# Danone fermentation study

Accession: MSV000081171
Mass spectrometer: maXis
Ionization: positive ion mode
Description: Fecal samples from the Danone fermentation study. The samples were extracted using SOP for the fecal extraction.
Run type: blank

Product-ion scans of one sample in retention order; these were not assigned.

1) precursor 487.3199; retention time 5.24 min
mz,Relative intensity
99.988,6
152.931,6
155.949,8
163.015,6
178.992,6
211.066,8
232.941,8
233.083,9
250.129,7
285.080,7
287.204,9
314.875,6
327.020,8
334.094,7
342.845,11
345.192,7
389.162,9
405.000,5
406.966,10
407.907,9
408.809,7
409.978,7
433.796,8
442.144,9
444.082,8
446.752,7
450.839,6
462.313,8
487.325,100

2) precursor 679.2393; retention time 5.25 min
mz,Relative intensity
152.950,2
173.150,3
195.023,2
224.979,3
226.947,3
233.077,2
259.118,2
262.918,2
306.843,3
312.209,3
337.018,2
337.102,63
338.104,8
339.110,2
365.134,100
366.139,23
367.159,3
415.128,2
438.055,3
445.150,2
470.072,2
473.850,3
500.931,2
523.518,2
525.187,3
631.682,2
636.989,3
650.813,2
664.041,3

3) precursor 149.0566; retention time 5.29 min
mz,Relative intensity
95.046,4
105.003,3
105.033,23
132.005,2
149.060,100

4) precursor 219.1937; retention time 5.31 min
mz,Relative intensity
95.047,13
105.033,100
121.027,7
134.996,8
145.068,5
150.970,7
154.939,5
160.991,12
170.975,8
177.004,5
178.978,6
179.001,6
180.007,5
182.938,7
194.931,6
195.056,14
197.012,12
204.056,26
213.971,8
215.022,20

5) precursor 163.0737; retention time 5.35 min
mz,Relative intensity
84.956,4
105.033,31
140.027,7
145.017,4
154.007,7
163.074,100

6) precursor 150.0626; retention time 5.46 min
mz,Relative intensity
95.033,10
95.050,16
105.032,100
106.969,6
122.015,6
122.077,13
150.060,62

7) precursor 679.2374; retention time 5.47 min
mz,Relative intensity
128.855,3
229.110,3
247.103,2
333.078,2
336.988,2
337.029,4
337.105,44
338.104,13
365.000,2
365.135,100
366.140,20
367.154,6
368.137,2
376.836,2
392.086,3
469.092,2
480.085,2
490.677,2
550.962,2
568.959,2
571.106,3
571.896,3
588.913,2
621.005,3
623.011,2
640.044,3
677.103,3

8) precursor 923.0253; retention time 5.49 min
mz,Relative intensity
162.962,5
182.970,6
227.937,5
244.931,5
245.921,6
245.941,8
247.932,4
249.925,5
250.910,7
266.923,7
305.846,4
321.928,23
342.916,9
359.947,8
433.942,7
453.938,12
454.938,8
473.955,7
543.944,6
545.970,10
565.916,5
565.971,10
566.215,5
566.964,6
586.979,5
657.975,6
675.996,5
677.942,20
677.977,25
678.984,9
769.992,6
789.988,60
790.995,6
791.977,5
809.012,9
923.016,100

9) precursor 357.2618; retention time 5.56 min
mz,Relative intensity
89.057,4
106.115,5
119.068,5
136.932,8
154.925,6
160.984,5
163.062,5
163.078,16
178.952,6
195.142,4
199.019,6
205.110,6
267.053,4
282.895,6
290.948,5
295.017,6
328.030,5
338.343,6
339.051,6
340.290,4
355.283,27
357.261,100

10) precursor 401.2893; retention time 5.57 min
mz,Relative intensity
88.954,13
121.037,6
163.068,6
179.007,7
199.984,8
203.057,6
235.897,6
282.294,5
304.879,6
308.858,7
309.034,11
319.150,8
320.193,11
337.104,7
339.100,7
339.230,8
350.015,10
361.145,8
362.221,6
371.073,5
380.862,5
399.252,12
399.305,11
401.290,100

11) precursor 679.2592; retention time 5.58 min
mz,Relative intensity
163.010,3
230.961,4
243.095,5
243.304,4
249.039,2
262.909,3
274.935,7
284.947,5
336.838,3
337.104,53
338.108,32
343.867,4
356.995,3
365.010,3
365.134,100
366.142,16
367.161,3
368.952,2
371.113,3
391.089,3
415.008,4
426.790,3
503.073,4
506.839,2
509.866,3
515.890,3
538.816,3
547.925,4
570.769,3
579.010,3
628.824,3
638.890,2
639.851,3
640.890,5
654.065,3
667.069,2

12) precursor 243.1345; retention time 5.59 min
mz,Relative intensity
84.957,5
85.099,18
85.113,10
97.064,9
97.099,6
105.032,7
121.051,6
137.966,6
164.998,6
177.967,14
182.060,5
195.904,9
209.066,6
228.931,7
243.136,100

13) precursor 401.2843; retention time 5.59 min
mz,Relative intensity
113.056,6
149.057,7
163.076,6
172.093,4
179.000,6
215.023,6
235.001,10
243.043,8
243.082,5
254.916,7
258.923,6
259.065,6
283.978,8
292.004,5
294.948,5
296.845,11
311.299,6
312.223,5
313.154,5
319.107,8
326.881,5
358.024,5
371.111,9
372.882,5
399.077,11
399.276,9
399.299,24
401.284,100

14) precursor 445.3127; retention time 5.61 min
mz,Relative intensity
107.049,6
132.112,11
174.882,8
196.991,5
201.119,7
272.858,15
290.899,5
318.889,6
324.850,5
333.227,6
347.022,7
367.017,8
384.156,6
388.155,6
396.981,5
397.198,8
407.051,5
424.099,6
433.053,5
443.094,6
443.317,5
443.780,7
445.311,100

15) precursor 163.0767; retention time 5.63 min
mz,Relative intensity
84.959,5
105.032,60
106.035,9
139.975,7
163.074,100

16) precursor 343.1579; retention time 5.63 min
mz,Relative intensity
77.004,2
105.032,15
149.066,2
152.060,3
152.982,2
154.937,2
159.033,2
163.074,100
164.079,12
252.918,2
259.077,2
267.042,3
281.979,2
312.098,3
317.883,2
323.252,2
326.372,2

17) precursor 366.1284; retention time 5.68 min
mz,Relative intensity
154.940,40
202.909,52
248.902,52
253.863,71
306.878,57
332.918,100
340.355,64
342.010,38

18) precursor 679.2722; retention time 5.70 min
mz,Relative intensity
149.058,2
262.905,2
294.856,2
337.006,3
337.102,56
338.118,7
355.673,3
358.286,4
361.936,3
365.135,100
366.136,25
367.152,8
367.860,2
418.978,3
464.835,3
496.550,6
533.018,2
543.533,4
555.753,2
595.065,3
597.982,3
616.823,3
623.060,3
637.013,2
638.923,2
642.688,3
647.438,3
663.010,4

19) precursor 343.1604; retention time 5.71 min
mz,Relative intensity
98.983,3
105.032,21
161.093,2
163.073,100
164.077,11
165.051,2
169.105,2
195.966,3
226.059,2
240.231,2
246.885,2
266.888,2
266.989,3
277.028,2
288.019,3
327.079,4
341.368,3

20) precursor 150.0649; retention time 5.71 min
mz,Relative intensity
77.038,14
91.052,15
105.031,100
106.037,11
150.065,92

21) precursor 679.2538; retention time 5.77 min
mz,Relative intensity
191.137,3
243.091,2
265.163,2
337.102,34
338.101,13
339.040,2
365.136,100
366.139,26
376.965,9
401.902,2
429.710,2
431.138,2
446.996,2
451.046,2
464.806,2
468.828,2
532.699,2
562.742,3
605.964,3
662.001,3

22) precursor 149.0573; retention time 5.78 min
mz,Relative intensity
90.904,3
95.049,9
105.033,45
113.057,3
136.929,3
149.059,100

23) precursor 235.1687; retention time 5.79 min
mz,Relative intensity
105.029,12
105.067,5
106.033,4
157.016,5
172.956,7
179.106,4
184.924,5
188.932,8
190.929,5
190.965,6
193.929,6
195.979,5
208.934,8
211.057,6
211.935,13
235.171,100

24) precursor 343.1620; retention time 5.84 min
mz,Relative intensity
95.085,3
105.032,27
149.059,3
162.933,2
163.026,11
163.074,100
164.079,18
200.013,3
212.881,3
229.062,4
246.968,3
255.231,3
303.197,3
327.273,2

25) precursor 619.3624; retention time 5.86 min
mz,Relative intensity
125.991,58
142.946,47
154.017,45
163.070,50
192.891,63
233.040,55
247.932,68
263.947,47
271.932,58
306.132,63
320.109,71
324.852,58
329.959,45
331.943,45
338.092,63
345.196,68
365.141,53
374.970,95
377.240,74
413.968,42
423.921,74
424.969,45
458.771,47
477.115,45
484.120,66
487.002,84
504.937,53
514.810,58
516.345,100
527.355,55
528.357,63
541.765,45
573.345,45
599.431,53

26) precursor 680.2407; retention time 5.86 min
mz,Relative intensity
96.994,3
136.931,3
267.142,2
267.932,3
268.162,4
299.740,3
336.673,2
337.105,47
338.072,2
338.107,17
363.768,2
365.091,3
365.136,100
366.011,3
366.139,21
367.140,4
382.859,2
433.995,3
438.982,3
446.854,3
469.335,2
484.695,3
528.983,2
534.502,2
597.961,2
601.039,3
612.852,3
615.997,2
619.364,2
630.925,2

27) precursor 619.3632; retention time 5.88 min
mz,Relative intensity
95.008,6
105.032,8
176.920,7
186.965,5
196.038,7
227.915,5
241.089,4
245.938,4
282.842,5
286.962,6
296.880,6
304.189,8
316.942,5
318.093,8
321.021,5
324.878,6
337.100,10
357.123,7
381.203,8
422.918,5
424.740,6
424.987,8
426.848,8
460.258,5
474.274,6
477.991,8
479.095,6
502.499,7
515.792,8
518.777,5
537.822,5
539.700,6
540.002,6
560.148,6
598.387,7
619.366,100

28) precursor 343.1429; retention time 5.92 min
mz,Relative intensity
105.031,20
163.008,4
163.047,5
163.075,100
164.079,14
165.077,3
184.927,2
185.092,5
198.009,3
202.021,3
238.018,3
266.890,2
270.936,2
273.188,2
276.893,3
308.882,3
311.977,4
336.849,3

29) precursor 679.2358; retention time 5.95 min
mz,Relative intensity
164.926,3
237.219,2
269.946,2
286.331,2
332.154,2
337.105,36
338.104,13
339.114,2
354.159,3
365.076,9
365.137,100
366.136,21
367.144,2
368.150,3
534.473,2
538.930,3
549.008,2
571.024,2
580.209,3
635.340,2
656.133,2
662.949,2
677.230,2

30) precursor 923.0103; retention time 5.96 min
mz,Relative intensity
108.073,5
112.064,6
182.965,6
229.925,18
232.924,7
246.919,9
247.932,20
248.912,7
268.920,7
274.177,6
299.931,11
321.930,30
341.936,7
414.999,6
431.950,6
433.947,6
453.943,8
454.943,6
516.764,6
527.993,6
545.962,7
563.990,6
565.966,24
585.593,6
635.964,6
675.976,6
677.970,44
678.975,9
766.394,7
769.979,10
789.992,72
790.989,13
808.995,7
861.665,6
921.010,6
923.016,100
